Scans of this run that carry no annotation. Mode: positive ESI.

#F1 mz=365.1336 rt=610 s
90.976[8]
125.091[1]
137.053[2]
158.963[12]
162.014[1]
163.002[2]
170.027[1]
205.119[1]
226.948[14]
227.960[1]
228.993[1]
261.139[1]
298.072[2]
313.900[2]
319.163[2]
363.152[2]
363.240[2]
365.136[100]

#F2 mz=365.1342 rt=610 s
82.943[1]
90.976[8]
115.077[2]
158.963[13]
160.965[2]
170.031[3]
195.967[1]
226.950[14]
227.939[1]
232.954[1]
247.094[1]
295.124[2]
297.126[2]
298.961[2]
305.210[2]
317.152[1]
363.227[1]
365.134[100]

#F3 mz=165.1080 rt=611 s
83.059[13]
84.047[11]
91.858[4]
101.907[4]
123.092[4]
124.086[100]
125.082[19]
147.077[3]
148.087[9]
149.093[10]
165.110[34]

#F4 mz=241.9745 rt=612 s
85.099[61]
90.975[62]
107.967[100]
158.962[29]
163.122[25]
172.084[47]
173.075[31]
174.095[25]
184.980[21]
195.940[27]
195.974[87]
199.101[38]
213.983[29]
240.197[32]

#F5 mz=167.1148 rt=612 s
84.044[6]
108.052[3]
120.081[4]
122.061[3]
124.087[100]
125.082[24]
126.074[7]
149.080[3]
150.066[4]

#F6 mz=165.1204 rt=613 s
80.951[6]
83.978[4]
84.034[4]
106.064[4]
108.011[4]
109.060[5]
118.077[8]
122.083[4]
124.064[7]
124.086[100]
126.039[9]
136.053[5]
137.096[4]
137.121[9]
148.071[10]
148.090[10]
149.076[11]
152.008[5]

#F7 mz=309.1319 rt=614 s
87.981[11]
90.976[16]
106.953[9]
108.989[9]
148.010[6]
172.976[13]
191.124[7]
193.040[7]
195.972[13]
197.120[7]
218.107[7]
226.953[8]
239.088[10]
241.987[7]
253.101[12]
263.956[15]
307.149[15]
309.131[100]

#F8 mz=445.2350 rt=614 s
90.976[12]
123.007[11]
179.069[16]
179.108[10]
195.969[13]
226.116[10]
226.950[30]
263.956[20]
263.978[12]
278.270[13]
298.067[11]
309.181[13]
315.099[11]
331.946[14]
380.946[12]
399.238[14]
443.220[29]
443.329[100]

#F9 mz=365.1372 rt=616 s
87.979[1]
90.977[7]
96.090[2]
123.043[1]
125.023[2]
158.964[13]
159.014[1]
159.967[2]
163.001[2]
204.093[2]
207.062[1]
224.042[1]
226.953[15]
262.151[1]
298.132[1]
363.165[2]
363.216[2]
365.136[100]

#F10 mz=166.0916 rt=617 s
80.946[2]
81.042[2]
83.060[3]
84.045[4]
108.078[2]
112.060[2]
123.088[2]
124.087[100]
125.088[15]
125.984[2]
147.090[3]
148.087[6]
149.083[2]
151.011[3]

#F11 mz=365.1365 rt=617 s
90.976[17]
124.048[2]
135.006[3]
158.964[10]
162.060[1]
177.126[1]
185.981[2]
194.089[2]
195.098[2]
224.122[2]
226.958[5]
229.079[2]
233.942[2]
306.153[1]
308.152[2]
357.233[2]
363.246[2]
365.136[100]

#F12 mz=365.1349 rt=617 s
90.976[13]
123.044[1]
137.055[1]
138.099[1]
158.963[10]
163.009[1]
163.175[1]
192.071[2]
193.084[1]
226.953[17]
227.951[1]
243.102[2]
277.188[2]
298.962[1]
305.136[1]
363.183[3]
363.250[2]
365.136[100]

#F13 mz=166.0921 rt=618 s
82.063[5]
83.057[2]
85.041[4]
107.060[3]
120.076[2]
123.089[5]
124.087[100]
125.044[3]
125.071[7]
125.083[7]
125.105[3]
126.070[2]
127.109[2]
148.083[9]
150.050[2]

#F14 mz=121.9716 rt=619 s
103.961[100]
107.060[70]
116.850[87]

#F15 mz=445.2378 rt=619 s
147.011[7]
156.010[5]
195.978[7]
213.117[6]
226.950[7]
263.954[7]
295.914[6]
311.135[7]
331.937[12]
333.111[10]
360.396[8]
377.033[7]
379.037[6]
390.133[5]
399.236[11]
443.232[22]
443.334[49]
445.239[100]

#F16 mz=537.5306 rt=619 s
90.976[7]
147.013[6]
158.958[5]
162.998[7]
170.031[6]
233.023[6]
260.989[6]
281.153[5]
281.297[22]
281.342[5]
282.279[100]
283.201[5]
283.293[11]
284.280[6]
299.301[18]
337.112[5]
417.065[6]
535.373[6]

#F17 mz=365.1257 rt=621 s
82.943[9]
90.976[100]
138.067[10]
158.961[50]
162.998[9]
198.101[9]
226.042[9]
226.949[66]
231.057[19]
237.101[10]
249.110[12]
278.286[10]
295.095[10]
306.171[9]
307.121[12]
307.166[11]
363.188[11]
363.227[10]

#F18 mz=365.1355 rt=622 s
87.976[2]
90.976[8]
158.943[2]
158.965[10]
162.998[3]
205.087[2]
213.978[3]
226.952[12]
227.963[2]
228.961[2]
243.104[5]
263.123[2]
298.969[2]
305.356[2]
363.175[2]
363.214[3]
363.247[3]
365.137[100]

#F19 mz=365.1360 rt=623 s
82.945[2]
90.976[6]
158.962[12]
170.026[3]
172.988[2]
193.082[4]
226.949[14]
243.102[4]
253.932[3]
267.121[2]
297.163[2]
298.886[2]
307.077[2]
363.156[2]
363.184[2]
363.214[3]
363.255[2]
365.136[100]

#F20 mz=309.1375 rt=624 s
87.977[44]
90.977[58]
93.031[45]
110.066[44]
125.133[44]
152.962[40]
158.003[31]
161.095[35]
195.977[52]
208.106[35]
239.095[53]
252.135[44]
263.097[39]
263.965[69]
268.139[45]
279.149[60]
307.150[71]
307.194[100]

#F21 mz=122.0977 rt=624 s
83.060[11]
122.096[100]

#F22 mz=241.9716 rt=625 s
85.101[22]
90.978[100]
119.086[25]
152.949[24]
172.967[36]
173.976[34]
175.037[21]
175.956[27]
199.094[29]
202.146[40]
214.072[26]
221.010[28]
222.125[28]

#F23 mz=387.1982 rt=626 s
101.061[4]
105.004[6]
148.012[4]
168.032[4]
169.035[6]
184.991[4]
190.018[4]
192.041[4]
233.113[4]
241.940[4]
262.090[5]
273.051[5]
317.166[5]
317.206[6]
341.186[7]
385.193[4]
385.256[38]
387.199[100]

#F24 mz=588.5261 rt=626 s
90.973[94]
99.081[65]
148.009[57]
195.971[78]
199.204[51]
243.932[51]
244.261[55]
278.106[57]
299.114[55]
300.951[100]
338.101[67]
359.130[51]
449.327[59]
466.918[84]
494.910[88]
586.307[55]
586.418[80]
586.628[59]

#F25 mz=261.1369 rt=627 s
87.977[61]
90.978[100]
119.085[27]
126.026[83]
135.007[37]
148.009[36]
158.948[23]
164.111[30]
175.096[17]
192.076[24]
195.976[16]
196.033[23]
201.129[28]
203.126[23]
205.165[21]
206.124[17]
245.159[16]

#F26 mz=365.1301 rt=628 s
80.943[18]
88.981[9]
90.960[8]
90.977[60]
110.100[10]
158.945[22]
158.963[100]
163.000[9]
184.890[8]
226.948[96]
231.058[8]
244.080[10]
298.083[8]
299.149[9]
363.162[22]
363.217[12]
363.261[16]
363.313[10]

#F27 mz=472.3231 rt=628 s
114.055[44]
123.044[42]
133.987[42]
173.074[39]
191.010[47]
195.979[59]
200.952[49]
226.954[77]
258.997[47]
265.138[65]
288.821[44]
321.133[38]
336.054[42]
337.108[100]
369.236[38]
389.216[39]
403.200[38]
411.294[38]

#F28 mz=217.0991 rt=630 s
80.948[100]
82.941[24]
159.050[25]
159.088[27]
187.109[28]

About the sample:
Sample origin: Homo sapiens
Instrument: impact
Preparation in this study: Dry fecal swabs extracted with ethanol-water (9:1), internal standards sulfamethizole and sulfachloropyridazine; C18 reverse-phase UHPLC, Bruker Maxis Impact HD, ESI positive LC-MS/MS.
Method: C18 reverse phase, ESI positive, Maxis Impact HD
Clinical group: healthy
Extract: ethanol-water (9:1)
Material: feces
Time: day 0
Title: Malawi Legume Study
Keywords: Stool, metabolomics
MassIVE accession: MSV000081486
